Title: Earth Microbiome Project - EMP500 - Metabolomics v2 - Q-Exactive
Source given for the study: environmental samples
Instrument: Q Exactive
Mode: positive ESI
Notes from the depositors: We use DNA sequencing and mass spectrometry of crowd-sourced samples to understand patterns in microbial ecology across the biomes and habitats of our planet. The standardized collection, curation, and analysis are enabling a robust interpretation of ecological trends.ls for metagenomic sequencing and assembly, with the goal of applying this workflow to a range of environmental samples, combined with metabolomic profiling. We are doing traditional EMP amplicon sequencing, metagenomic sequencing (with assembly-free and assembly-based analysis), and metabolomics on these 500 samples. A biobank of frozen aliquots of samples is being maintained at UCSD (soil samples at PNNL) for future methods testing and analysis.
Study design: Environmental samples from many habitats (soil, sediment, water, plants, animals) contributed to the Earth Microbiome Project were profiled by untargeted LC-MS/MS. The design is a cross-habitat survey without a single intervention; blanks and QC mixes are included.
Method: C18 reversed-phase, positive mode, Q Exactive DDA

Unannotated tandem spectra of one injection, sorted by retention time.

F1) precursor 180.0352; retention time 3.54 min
56.965 59
97.991 17
113.964 9
116.002 26
132.068 8
134.012 17
147.055 29
148.063 48
174.986 7
180.035 100

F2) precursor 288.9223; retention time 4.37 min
90.977 100
220.935 23

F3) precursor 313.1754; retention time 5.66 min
62.982 25
79.969 5
272.985 6
295.166 18
313.176 100

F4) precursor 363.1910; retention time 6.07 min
51.064 5
62.982 41
87.122 5
90.977 18
97.050 5
98.932 5
131.995 6
158.964 8
345.181 11
363.190 100

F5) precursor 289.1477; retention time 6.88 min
53.039 4
56.965 17
86.902 5
90.977 47
133.162 5
220.935 14
289.147 100

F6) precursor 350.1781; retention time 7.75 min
72.937 6
109.841 5
267.871 7
305.120 8
307.135 57
309.151 100
325.144 20
327.161 93

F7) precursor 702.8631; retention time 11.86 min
67.901 3
90.977 52
158.964 56
191.775 3
226.952 100
294.939 4
362.927 14
536.699 3

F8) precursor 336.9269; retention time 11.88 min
64.978 100
90.977 2
104.084 1
200.952 13
219.837 1
220.918 1

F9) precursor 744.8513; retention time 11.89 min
64.978 45
195.052 6
200.952 100
243.912 6
336.928 31
437.318 7
490.363 7
649.473 8
709.908 8

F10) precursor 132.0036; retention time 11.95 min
62.929 14
72.937 10
88.004 100
89.002 40
90.903 13
97.010 52
98.007 21
115.964 20
121.966 11
122.019 12

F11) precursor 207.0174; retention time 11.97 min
102.956 2
113.964 1
115.964 100
116.972 6
133.975 46
138.980 1
142.975 2
156.991 5
165.991 8
184.001 14

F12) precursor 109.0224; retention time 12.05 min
67.935 73
68.943 3
72.937 5
77.001 11
85.945 4
86.006 100
88.952 3
90.948 5
95.012 9
103.956 3

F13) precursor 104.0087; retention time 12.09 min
58.066 2
60.958 1
60.987 5
62.929 42
78.997 13
97.008 100
99.003 7

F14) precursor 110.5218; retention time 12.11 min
69.934 2
72.937 3
77.999 14
87.004 100
88.004 14
90.948 4
96.009 9
97.010 6
99.013 1
108.958 2

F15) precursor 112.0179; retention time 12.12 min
70.942 100
88.004 1
88.952 71
89.002 20
98.007 12
106.963 23

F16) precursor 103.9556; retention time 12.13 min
58.066 2
60.958 2
60.987 4
62.929 27
78.997 12
97.008 100
99.003 7
